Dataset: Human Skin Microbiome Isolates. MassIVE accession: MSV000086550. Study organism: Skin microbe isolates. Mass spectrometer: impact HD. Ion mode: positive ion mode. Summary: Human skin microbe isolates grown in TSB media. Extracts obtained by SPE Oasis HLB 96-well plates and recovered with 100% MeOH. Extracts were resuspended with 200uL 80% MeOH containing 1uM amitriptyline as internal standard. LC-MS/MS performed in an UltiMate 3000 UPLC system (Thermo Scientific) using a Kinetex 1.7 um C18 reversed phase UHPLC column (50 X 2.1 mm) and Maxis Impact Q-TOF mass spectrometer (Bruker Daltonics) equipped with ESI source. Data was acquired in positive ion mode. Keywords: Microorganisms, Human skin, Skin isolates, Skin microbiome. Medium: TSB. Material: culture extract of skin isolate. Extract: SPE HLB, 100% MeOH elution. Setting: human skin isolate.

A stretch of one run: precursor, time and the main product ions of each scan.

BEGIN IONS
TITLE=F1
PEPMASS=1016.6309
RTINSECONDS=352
707.4295 1
772.4502 1
1016.6315 100
END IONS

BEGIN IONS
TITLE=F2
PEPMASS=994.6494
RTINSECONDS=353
86.0632 15
227.1599 32
229.1024 16
310.1892 38
328.1812 21
328.2006 29
342.1942 18
395.2577 13
423.2776 28
441.2687 48
536.3619 15
554.3771 45
555.3727 12
572.3629 11
653.4481 12
669.4177 15
685.4516 100
686.4562 32
881.5588 16
895.5784 11
976.6415 14
994.6492 85
END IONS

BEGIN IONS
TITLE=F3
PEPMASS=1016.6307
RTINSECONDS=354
519.2586 2
1016.6321 100
END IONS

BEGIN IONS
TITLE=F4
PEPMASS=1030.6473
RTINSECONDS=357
523.8008 1
524.3017 1
786.4634 1
1030.6462 100
END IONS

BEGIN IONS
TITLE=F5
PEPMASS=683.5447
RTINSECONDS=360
115.0577 27
116.0420 7
133.0711 5
159.0557 4
333.2798 5
351.2922 15
352.2791 13
353.2572 100
354.2599 24
369.3017 12
370.3058 4
509.4523 30
510.4566 11
523.8044 9
680.4193 12
681.2794 4
681.4254 5
681.5793 18
END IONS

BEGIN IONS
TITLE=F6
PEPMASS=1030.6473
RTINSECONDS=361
707.4359 1
786.4609 1
917.5731 1
1030.6462 100
END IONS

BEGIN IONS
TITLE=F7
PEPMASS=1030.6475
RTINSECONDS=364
379.2774 1
568.4023 1
686.4550 1
707.4276 2
708.4402 1
917.5623 1
1030.6478 100
END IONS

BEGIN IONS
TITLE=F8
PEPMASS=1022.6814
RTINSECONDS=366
86.0638 10
227.1588 23
229.1016 11
328.1770 19
338.2232 23
342.1935 14
356.2356 15
441.2661 42
451.3126 19
469.3240 29
554.3539 16
564.4006 14
582.4103 31
583.4154 10
667.4405 10
681.4808 15
685.4501 100
686.4539 37
697.4409 9
909.5950 13
1004.6705 13
1022.6801 89
END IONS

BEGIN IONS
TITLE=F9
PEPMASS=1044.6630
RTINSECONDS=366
707.4384 1
1044.6626 100
END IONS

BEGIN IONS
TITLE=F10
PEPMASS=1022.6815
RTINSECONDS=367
86.0636 12
199.1613 11
227.1588 28
229.1019 12
328.1773 24
338.2234 27
342.1933 15
356.2347 20
360.2047 12
441.2659 47
451.3127 24
469.3238 32
554.3533 18
564.3992 15
582.4109 33
681.4815 16
685.4510 100
686.4536 38
697.4404 11
909.5948 15
1004.6700 13
1022.6807 99
END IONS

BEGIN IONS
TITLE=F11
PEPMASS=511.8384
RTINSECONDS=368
86.0637 95
102.0254 42
199.1607 72
200.1639 20
201.1054 83
209.1711 49
226.1993 21
227.1580 100
229.1043 28
245.1705 32
256.2499 29
283.2518 30
296.1848 20
310.2291 35
328.1758 65
338.2239 60
342.1932 37
356.2324 28
441.2675 57
451.3112 23
469.3209 23
509.4530 29
END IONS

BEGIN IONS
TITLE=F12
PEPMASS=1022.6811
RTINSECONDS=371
86.0636 11
199.1614 11
227.1589 27
229.1015 13
245.1707 11
328.1766 21
338.2228 26
342.1933 15
356.2350 18
441.2664 48
451.3128 22
469.3238 31
554.3536 16
564.3990 14
582.4113 33
681.4811 16
685.4513 100
686.4545 37
697.4388 12
909.5949 14
1004.6697 13
1022.6809 92
END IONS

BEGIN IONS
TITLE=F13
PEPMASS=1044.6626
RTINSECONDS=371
707.4328 1
1044.6635 100
END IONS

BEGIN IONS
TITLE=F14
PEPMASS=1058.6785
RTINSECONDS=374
1058.6786 100
END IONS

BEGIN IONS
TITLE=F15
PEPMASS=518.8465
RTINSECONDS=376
84.0113 28
86.0630 65
102.0244 34
130.0235 22
132.0741 21
135.0915 16
199.1608 82
201.1048 60
215.0838 15
223.1861 15
227.1588 100
229.1018 44
245.1710 33
328.1756 55
342.1913 35
352.2387 46
360.2052 15
370.2508 29
395.2578 16
441.2656 52
442.2675 20
483.3378 21
END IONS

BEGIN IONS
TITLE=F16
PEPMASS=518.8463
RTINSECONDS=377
84.0104 28
86.0636 100
102.0237 24
130.0241 27
135.0916 18
199.1616 78
200.1651 28
201.1037 58
205.1763 19
223.1885 18
227.1583 73
229.1013 46
245.1692 33
324.2417 36
326.2336 21
328.1753 54
342.1921 46
352.2404 46
353.2447 18
370.2530 41
441.2637 44
483.3389 21
END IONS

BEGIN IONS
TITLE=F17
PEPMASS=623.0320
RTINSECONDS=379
125.9645 5
287.9364 5
289.9315 6
290.9149 5
331.9443 12
351.9511 8
353.9457 4
373.9570 4
393.9623 22
413.9711 15
415.9658 13
455.9824 19
457.9777 7
475.9889 22
477.9853 40
478.9809 4
540.0038 100
541.0059 10
558.0154 31
623.0318 96
END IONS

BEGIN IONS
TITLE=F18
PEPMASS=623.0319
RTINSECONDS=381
125.9646 4
269.9236 5
289.9304 8
290.9154 4
331.9440 11
351.9511 8
353.9459 5
393.9636 24
413.9702 15
415.9668 14
455.9828 21
457.9805 7
475.9893 21
477.9852 39
540.0035 100
541.0068 10
558.0149 35
623.0314 99
END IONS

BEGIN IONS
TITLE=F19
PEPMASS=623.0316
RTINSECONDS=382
125.9637 4
269.9237 5
287.9360 5
289.9305 7
290.9168 4
329.9489 4
331.9442 13
333.9409 5
351.9512 9
373.9548 5
393.9639 24
395.9604 4
413.9723 13
415.9662 15
455.9835 20
457.9787 6
475.9893 24
477.9849 39
540.0034 100
541.0063 8
558.0151 35
623.0319 89
END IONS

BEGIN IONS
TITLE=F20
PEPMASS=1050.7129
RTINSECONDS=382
199.1615 14
227.1582 24
229.1025 13
342.1934 30
352.2405 23
360.2050 13
370.2490 14
455.2822 52
465.3280 21
483.3400 30
568.3682 18
578.4175 17
586.3810 16
596.4275 33
699.4659 100
700.4705 38
709.5148 20
937.6264 25
1032.7017 15
1046.6697 17
1047.6692 13
1050.7115 93
END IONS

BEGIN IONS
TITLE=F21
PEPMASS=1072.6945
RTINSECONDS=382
721.4526 1
739.4745 1
1044.6562 1
1045.6582 1
1058.6705 3
1059.6932 1
1060.6901 1
1061.6826 1
1066.6471 1
1069.6554 1
1072.6942 100
END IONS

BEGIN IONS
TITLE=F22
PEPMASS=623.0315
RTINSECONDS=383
289.9316 7
290.9156 5
331.9444 12
351.9505 9
353.9462 4
393.9634 22
413.9705 14
415.9658 11
455.9828 20
457.9777 7
475.9888 20
477.9856 39
540.0033 100
541.0051 11
558.0147 32
623.0309 92
END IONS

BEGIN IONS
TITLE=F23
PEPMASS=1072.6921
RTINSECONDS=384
523.4725 1
707.4312 1
1058.6743 2
1059.6730 1
1060.6752 1
1072.6943 100
END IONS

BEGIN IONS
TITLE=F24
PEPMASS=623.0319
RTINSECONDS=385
269.9245 5
287.9349 5
289.9309 8
290.9157 4
329.9497 4
331.9443 12
333.9394 4
351.9517 9
353.9463 4
373.9556 4
393.9640 24
395.9604 5
413.9709 16
415.9661 13
455.9832 21
457.9782 7
475.9901 23
477.9858 40
540.0040 100
541.0074 9
558.0141 34
623.0320 84
END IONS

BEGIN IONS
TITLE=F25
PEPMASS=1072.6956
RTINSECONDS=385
828.5120 1
1058.6848 1
1059.6769 1
1072.6934 100
END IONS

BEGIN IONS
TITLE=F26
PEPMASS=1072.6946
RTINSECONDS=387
1072.6943 100
END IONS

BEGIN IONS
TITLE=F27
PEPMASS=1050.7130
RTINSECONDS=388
86.0641 13
199.1612 13
227.1591 34
229.1017 15
245.1712 13
328.1761 23
342.1940 16
360.2040 11
366.2569 27
384.2679 19
441.2668 48
479.3437 19
497.3561 32
554.3541 13
592.4323 14
610.4424 30
685.4515 100
686.4539 37
709.5129 15
937.6236 18
1032.7053 17
1050.7114 96
END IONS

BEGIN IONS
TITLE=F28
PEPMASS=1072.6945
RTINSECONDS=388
707.4323 1
959.6047 1
1072.6943 100
END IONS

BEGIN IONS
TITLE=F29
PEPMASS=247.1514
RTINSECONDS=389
98.0288 6
107.0316 6
120.0530 16
124.0596 100
125.0630 6
148.0634 17
154.0509 16
165.0914 7
END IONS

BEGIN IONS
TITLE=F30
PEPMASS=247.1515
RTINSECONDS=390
83.0257 4
98.0283 6
107.0313 6
120.0508 7
124.0600 100
125.0652 6
148.0624 28
154.0508 10
165.0899 7
END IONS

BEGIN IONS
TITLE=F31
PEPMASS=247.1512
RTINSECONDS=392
83.0271 5
107.0309 10
120.0541 11
124.0594 100
125.0631 5
148.0619 34
154.0514 8
165.0904 11
END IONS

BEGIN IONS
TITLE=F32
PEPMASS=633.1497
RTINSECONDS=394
73.0116 2
207.0141 1
223.0475 3
224.0490 2
225.0222 3
282.0385 1
283.0391 1
284.9989 4
286.9975 5
299.0553 3
300.0516 2
301.0483 4
355.0568 4
356.0616 3
357.0608 9
358.0589 3
359.0188 2
360.0196 2
361.0166 2
362.0186 1
371.0914 2
633.1509 100
END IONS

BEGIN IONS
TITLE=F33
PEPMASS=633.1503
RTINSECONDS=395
223.0442 5
224.0452 3
225.0254 4
225.0437 3
226.0440 1
266.9861 2
283.0392 1
284.9989 4
285.9952 2
286.9930 2
299.0528 4
300.0499 4
301.0494 4
355.0603 4
356.0638 4
357.0585 10
358.0617 3
359.0192 2
360.0163 2
361.0182 3
373.0944 2
633.1495 100
END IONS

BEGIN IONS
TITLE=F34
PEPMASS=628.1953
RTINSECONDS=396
73.0111 11
149.0203 8
223.0459 55
224.0473 9
225.0263 28
266.9830 13
281.0379 9
284.9992 37
285.9988 9
286.9973 7
299.0493 48
300.0513 13
341.0051 9
355.0608 100
356.0622 36
357.0605 18
359.0182 29
360.0198 10
371.0934 17
372.0969 7
373.0857 7
625.0411 8
END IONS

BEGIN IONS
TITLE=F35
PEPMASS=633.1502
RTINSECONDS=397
73.0095 2
223.0454 5
224.0452 2
225.0283 7
226.0246 3
227.0242 2
284.9982 5
285.9962 2
286.9956 4
297.0671 2
299.0513 4
300.0537 3
301.0445 7
355.0602 8
356.0640 8
357.0597 6
358.0629 3
359.0175 3
360.0207 2
361.0136 3
373.0912 2
633.1491 100
END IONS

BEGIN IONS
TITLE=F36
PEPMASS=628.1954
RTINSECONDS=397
73.0113 9
149.0185 11
223.0473 40
224.0467 14
225.0249 42
266.9835 12
281.0374 19
284.9987 35
285.9966 15
297.0690 7
299.0493 39
300.0465 13
301.0481 9
303.0063 7
341.0046 7
355.0612 100
356.0626 37
357.0639 19
359.0209 27
371.0923 14
429.0800 7
625.0355 24
END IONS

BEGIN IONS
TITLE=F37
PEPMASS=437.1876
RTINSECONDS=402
123.0134 4
184.8684 7
229.1372 12
303.1073 4
437.1859 100
END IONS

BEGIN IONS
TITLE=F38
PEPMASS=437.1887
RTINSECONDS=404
229.1380 11
326.1935 5
437.1902 100
END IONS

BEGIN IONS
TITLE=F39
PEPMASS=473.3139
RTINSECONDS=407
184.8683 4
229.0829 4
249.0529 24
250.0566 5
251.0323 12
305.1182 48
306.1200 14
307.0993 13
361.1830 100
362.1878 19
363.1844 5
417.2531 12
418.2517 4
470.2057 5
471.3270 7
END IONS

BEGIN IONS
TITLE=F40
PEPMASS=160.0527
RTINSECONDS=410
115.0261 17
117.0287 17
130.0387 100
132.0551 30
143.0480 19
160.0517 22
END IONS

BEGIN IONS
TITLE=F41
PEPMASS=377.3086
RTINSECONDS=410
121.0481 100
122.0514 15
139.0609 30
140.0656 5
377.3081 11
END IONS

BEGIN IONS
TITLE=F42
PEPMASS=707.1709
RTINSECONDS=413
149.0196 3
194.9829 13
223.0485 6
225.0260 3
286.9947 4
299.0507 3
300.0523 3
301.0461 3
355.0648 8
356.0605 8
357.0592 12
359.0221 4
360.0230 3
361.0175 4
431.0807 3
509.4529 4
510.4539 3
523.4736 5
537.4863 8
538.4890 3
704.4634 3
707.1693 100
END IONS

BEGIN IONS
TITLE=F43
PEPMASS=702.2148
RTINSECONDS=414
149.0203 11
194.9829 42
223.0470 45
225.0270 22
266.9850 12
281.0394 16
284.9970 40
285.9986 11
299.0504 61
300.0520 19
341.0077 12
355.0607 100
356.0630 30
357.0603 22
359.0192 43
360.0214 16
361.0153 11
371.0918 23
372.0946 14
429.0806 20
430.0854 12
509.4575 11
END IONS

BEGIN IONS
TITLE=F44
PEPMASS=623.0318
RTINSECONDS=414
269.9227 4
287.9342 6
289.9319 7
291.9267 4
331.9441 13
351.9510 9
353.9464 5
393.9639 22
395.9590 4
413.9708 13
415.9662 14
455.9829 21
457.9779 7
475.9893 24
477.9854 39
540.0040 97
541.0060 9
558.0144 30
623.0313 100
END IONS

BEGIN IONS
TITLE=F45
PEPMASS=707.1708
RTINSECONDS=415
194.9828 6
223.0462 5
224.0491 4
225.0274 3
284.9969 6
286.9942 3
299.0499 5
300.0538 3
301.0485 4
343.0045 3
355.0605 9
356.0621 9
357.0578 8
359.0172 3
360.0176 3
361.0177 4
372.0930 3
373.0910 3
431.0816 3
523.4771 3
537.4844 5
707.1704 100
END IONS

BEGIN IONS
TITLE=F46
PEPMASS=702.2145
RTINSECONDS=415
73.0120 14
167.0327 9
194.9833 37
223.0458 42
225.0268 19
266.9852 11
284.9975 37
297.0692 13
299.0496 37
300.0529 13
301.0487 9
341.0091 11
355.0604 100
356.0601 32
357.0578 21
359.0191 32
360.0198 18
371.0931 21
372.0946 11
429.0828 18
430.0815 9
509.4505 9
END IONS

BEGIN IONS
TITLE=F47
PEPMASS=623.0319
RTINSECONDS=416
269.9233 4
287.9346 5
289.9311 8
291.9265 6
331.9449 12
351.9523 8
352.9369 4
353.9462 5
373.9582 5
393.9635 23
395.9611 5
413.9715 15
415.9660 14
455.9835 18
457.9793 6
475.9906 25
477.9865 41
540.0043 100
541.0059 11
558.0142 32
559.0191 4
623.0325 88
END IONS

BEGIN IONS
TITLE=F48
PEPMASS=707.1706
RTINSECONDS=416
149.0199 3
194.9833 7
223.0461 5
224.0471 3
225.0280 2
285.0012 3
285.9979 3
286.9924 3
299.0527 5
300.0527 4
301.0506 3
355.0616 7
356.0605 8
357.0601 12
359.0205 5
360.0202 4
361.0216 6
373.0894 3
431.0816 2
523.4680 3
537.4822 3
707.1706 100
END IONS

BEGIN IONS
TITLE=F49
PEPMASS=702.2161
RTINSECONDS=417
149.0193 10
167.0349 12
194.9838 38
223.0455 43
224.0479 11
225.0276 22
266.9837 14
281.0391 16
284.9970 29
285.9962 10
299.0515 59
300.0498 9
341.0074 19
355.0607 100
356.0612 36
357.0605 20
359.0201 47
360.0221 19
361.0177 9
371.0938 20
429.0819 22
509.4549 8
END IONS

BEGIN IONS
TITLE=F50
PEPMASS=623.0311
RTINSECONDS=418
269.9232 4
289.9316 6
290.9159 4
331.9441 12
333.9395 4
351.9504 8
353.9470 4
373.9543 4
393.9640 24
395.9583 4
413.9710 14
415.9664 16
455.9835 20
457.9786 7
475.9906 22
477.9846 41
540.0039 100
541.0054 9
558.0146 32
623.0315 98
END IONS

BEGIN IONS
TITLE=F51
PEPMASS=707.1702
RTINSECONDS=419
109.0731 6
115.0563 8
137.1056 7
194.9829 41
225.0270 5
284.8029 5
299.0459 6
299.2455 9
300.0512 7
356.0585 8
357.0579 12
361.0238 5
431.0789 5
509.4554 7
510.4598 5
523.4697 9
537.4812 29
538.4851 8
551.3228 6
704.4597 7
705.4742 7
707.1738 100
END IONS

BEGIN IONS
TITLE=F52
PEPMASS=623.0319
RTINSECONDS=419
269.9226 5
287.9351 4
289.9294 7
290.9156 4
291.9259 4
329.9486 4
331.9447 12
351.9509 9
353.9469 4
373.9563 5
393.9644 23
395.9591 6
413.9695 15
415.9655 13
455.9832 21
457.9784 6
475.9901 23
477.9851 42
540.0037 100
541.0054 9
558.0152 34
623.0313 90
END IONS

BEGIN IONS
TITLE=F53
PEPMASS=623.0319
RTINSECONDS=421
269.9234 5
287.9366 4
289.9310 7
291.9275 5
329.9480 4
331.9434 13
333.9391 5
351.9513 9
353.9454 5
373.9544 4
393.9645 24
413.9713 14
415.9670 13
455.9824 21
457.9798 7
475.9909 24
477.9854 42
478.9820 5
540.0042 100
541.0075 10
558.0146 33
623.0319 86
END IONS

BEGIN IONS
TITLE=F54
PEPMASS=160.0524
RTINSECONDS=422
103.0250 10
115.0246 12
117.0313 21
130.0380 100
132.0534 22
133.0237 5
142.0415 7
143.0475 9
144.0580 7
160.0543 31
END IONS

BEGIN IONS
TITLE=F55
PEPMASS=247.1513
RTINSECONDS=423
83.0271 5
107.0305 7
120.0526 9
124.0594 100
125.0627 5
148.0616 21
154.0474 5
165.0892 10
END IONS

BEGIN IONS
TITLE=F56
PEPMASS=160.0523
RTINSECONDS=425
91.0231 6
105.0384 9
115.0262 19
116.0238 7
117.0298 20
118.0380 8
130.0388 100
131.0423 5
132.0532 27
142.0393 6
143.0474 24
160.0524 31
END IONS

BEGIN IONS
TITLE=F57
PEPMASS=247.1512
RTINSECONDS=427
107.0303 9
120.0527 11
124.0595 100
125.0612 6
148.0616 22
154.0490 7
165.0891 12
189.0931 5
END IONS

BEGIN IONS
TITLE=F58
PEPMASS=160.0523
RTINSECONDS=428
115.0263 14
116.0299 5
117.0295 24
130.0390 100
132.0554 18
142.0393 15
143.0493 21
160.0532 39
END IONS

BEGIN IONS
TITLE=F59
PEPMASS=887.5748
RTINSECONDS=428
87.0135 2
194.9835 29
198.9572 3
299.2492 2
300.2442 2
523.4662 6
524.4750 4
645.3468 6
717.4711 10
718.4708 4
719.4609 2
739.4437 4
740.4553 2
887.5746 100
END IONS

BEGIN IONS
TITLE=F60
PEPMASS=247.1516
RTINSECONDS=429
83.0255 5
107.0306 10
120.0537 12
124.0596 100
125.0620 10
148.0626 21
154.0523 5
165.0881 8
END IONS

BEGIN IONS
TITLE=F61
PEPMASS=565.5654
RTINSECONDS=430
281.2853 15
282.2664 98
283.2699 17
284.2751 5
299.2933 30
300.2949 5
309.3159 16
310.3000 100
311.3009 25
327.3255 24
328.3313 6
565.5654 7
END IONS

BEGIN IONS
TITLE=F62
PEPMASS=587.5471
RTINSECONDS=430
80.9129 2
437.1920 3
558.0166 6
586.0459 2
587.5482 100
END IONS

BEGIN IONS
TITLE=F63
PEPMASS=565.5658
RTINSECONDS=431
281.2810 19
282.2670 100
283.2698 26
284.2809 9
299.2936 25
309.3166 17
310.2992 89
311.3028 29
327.3250 24
328.3246 5
565.5632 4
END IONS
